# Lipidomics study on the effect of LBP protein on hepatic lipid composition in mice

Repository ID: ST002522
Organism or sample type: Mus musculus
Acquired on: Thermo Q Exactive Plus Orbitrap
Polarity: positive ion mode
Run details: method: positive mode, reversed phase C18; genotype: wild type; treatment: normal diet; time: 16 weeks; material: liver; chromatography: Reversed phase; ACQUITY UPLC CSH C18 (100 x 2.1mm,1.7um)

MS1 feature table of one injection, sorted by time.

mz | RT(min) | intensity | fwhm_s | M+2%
576.4679 | 6.79 | 8.8e4 | 6 | -
776.5820 | 6.81 | 1.3e5 | 11 | -
884.7763 | 6.81 | 9.8e4 | 81 | -
774.5680 | 6.83 | 1.5e5 | 15 | -
874.5481 | 6.83 | 1.4e5 | 7 | -
852.5582 | 6.83 | 9.9e4 | 5 | -
792.5793 | 6.83 | 8.8e4 | 12 | -
857.5202 | 6.83 | 7.5e4 | 12 | -
597.4909 | 6.83 | 7.5e4 | 7 | -
356.9107 | 6.85 | 1.9e5 | 269 | -
278.8944 | 6.85 | 1.2e5 | 280 | -
778.5422 | 6.90 | 1.9e5 | 8 | -
304.8961 | 6.99 | 2.3e5 | 279 | -
885.7907 | 6.99 | 9.4e4 | 26 | -
855.5026 | 6.99 | 8.7e4 | 10 | -
752.5266 | 6.99 | 7.9e4 | 7 | -
919.7180 | 6.99 | 7.8e4 | 37 | -
881.7603 | 7.01 | 1.1e6 | 8 | 25
879.7451 | 7.01 | 1.0e6 | 8 | -
904.8351 | 7.01 | 9.2e5 | 7 | 24
877.7328 | 7.01 | 3.4e5 | 8 | -
880.8348 | 7.01 | 3.4e5 | 7 | -
853.7298 | 7.01 | 3.1e5 | 8 | -
907.7754 | 7.01 | 3.0e5 | 8 | -
905.7616 | 7.01 | 2.5e5 | 8 | -
855.7437 | 7.01 | 2.5e5 | 8 | -
930.8512 | 7.01 | 2.5e5 | 5 | -
903.7463 | 7.01 | 2.0e5 | 7 | -
932.8640 | 7.01 | 1.5e5 | 11 | -
832.5167 | 7.01 | 1.5e5 | 11 | -
851.7147 | 7.01 | 1.4e5 | 8 | -
921.7331 | 7.01 | 1.2e5 | 44 | -
908.8650 | 7.01 | 1.1e5 | 4 | -
927.7440 | 7.01 | 1.0e5 | 25 | -
829.7294 | 7.01 | 1.0e5 | 33 | -
216.9237 | 7.01 | 9.9e4 | 148 | -
929.7595 | 7.01 | 9.6e4 | 26 | -
573.4912 | 7.01 | 7.6e4 | 11 | -
424.8985 | 7.04 | 1.4e5 | 259 | -
850.5456 | 7.04 | 1.1e5 | 14 | -
776.2361 | 7.06 | 8.3e5 | 7 | 61
226.9525 | 7.06 | 4.1e5 | 177 | -
803.2472 | 7.06 | 1.9e5 | 5 | -
760.5882 | 7.08 | 1.5e6 | 6 | -
786.6042 | 7.08 | 8.9e5 | 10 | -
782.5729 | 7.08 | 8.3e5 | 8 | -
810.6042 | 7.08 | 6.6e5 | 11 | -
496.3419 | 7.08 | 5.5e5 | 6 | -
784.5873 | 7.08 | 4.9e5 | 11 | -
900.5636 | 7.08 | 2.8e5 | 7 | -
524.3735 | 7.08 | 2.7e5 | 8 | -
905.5191 | 7.08 | 1.8e5 | 6 | -
520.3406 | 7.08 | 1.5e5 | 8 | -
623.5068 | 7.08 | 1.5e5 | 6 | -
894.7084 | 7.08 | 9.0e4 | 34 | -
883.5367 | 7.08 | 8.2e4 | 7 | -
362.9276 | 7.08 | 7.3e4 | 165 | -
850.7881 | 7.10 | 1.1e6 | 6 | -
898.7888 | 7.10 | 9.9e5 | 6 | -
846.7582 | 7.10 | 8.4e5 | 6 | -
852.8039 | 7.10 | 7.2e5 | 6 | 17
922.7888 | 7.10 | 5.0e5 | 6 | -
924.8036 | 7.10 | 4.4e5 | 6 | -
896.7738 | 7.10 | 4.4e5 | 7 | -
870.7581 | 7.10 | 4.0e5 | 8 | -
824.7743 | 7.10 | 3.8e5 | 6 | -
926.8190 | 7.10 | 3.6e5 | 7 | -
928.8355 | 7.10 | 2.7e5 | 11 | -
368.3902 | 7.10 | 2.2e5 | 6 | -
874.5488 | 7.10 | 1.4e5 | 6 | -
597.4909 | 7.10 | 1.3e5 | 6 | -
814.5625 | 7.10 | 1.1e5 | 6 | -
879.5027 | 7.10 | 1.0e5 | 6 | -
255.1238 | 7.10 | 7.9e4 | 340 | -
221.1183 | 7.10 | 7.4e4 | 333 | -
818.5939 | 7.13 | 1.1e5 | 10 | -
800.5829 | 7.13 | 7.5e4 | 15 | -
778.5419 | 7.15 | 5.9e5 | 8 | 27
802.5417 | 7.15 | 1.2e5 | 15 | -
828.5581 | 7.17 | 4.6e5 | 17 | 30
345.8989 | 7.20 | 8.4e4 | 128 | -
838.5633 | 7.22 | 7.5e5 | 7 | 21
339.2907 | 7.22 | 4.3e5 | 14 | -
843.5188 | 7.22 | 3.4e5 | 7 | -
385.2751 | 7.22 | 2.5e5 | 7 | -
865.5005 | 7.22 | 1.8e5 | 7 | -
821.5354 | 7.22 | 1.7e5 | 7 | -
798.5684 | 7.22 | 1.4e5 | 12 | -
808.5164 | 7.22 | 8.4e4 | 14 | -
876.5642 | 7.24 | 1.5e5 | 8 | -
599.5071 | 7.24 | 1.0e5 | 5 | -
872.7742 | 7.27 | 1.4e6 | 5 | -
902.8201 | 7.27 | 1.3e6 | 5 | -
848.7740 | 7.27 | 1.3e6 | 5 | -
900.8046 | 7.27 | 1.1e6 | 5 | -
850.7881 | 7.27 | 8.7e5 | 5 | -
288.9231 | 7.27 | 7.9e5 | 282 | -
898.7897 | 7.27 | 7.4e5 | 5 | -
758.5730 | 7.27 | 5.8e5 | 5 | -
846.7585 | 7.27 | 5.7e5 | 5 | -
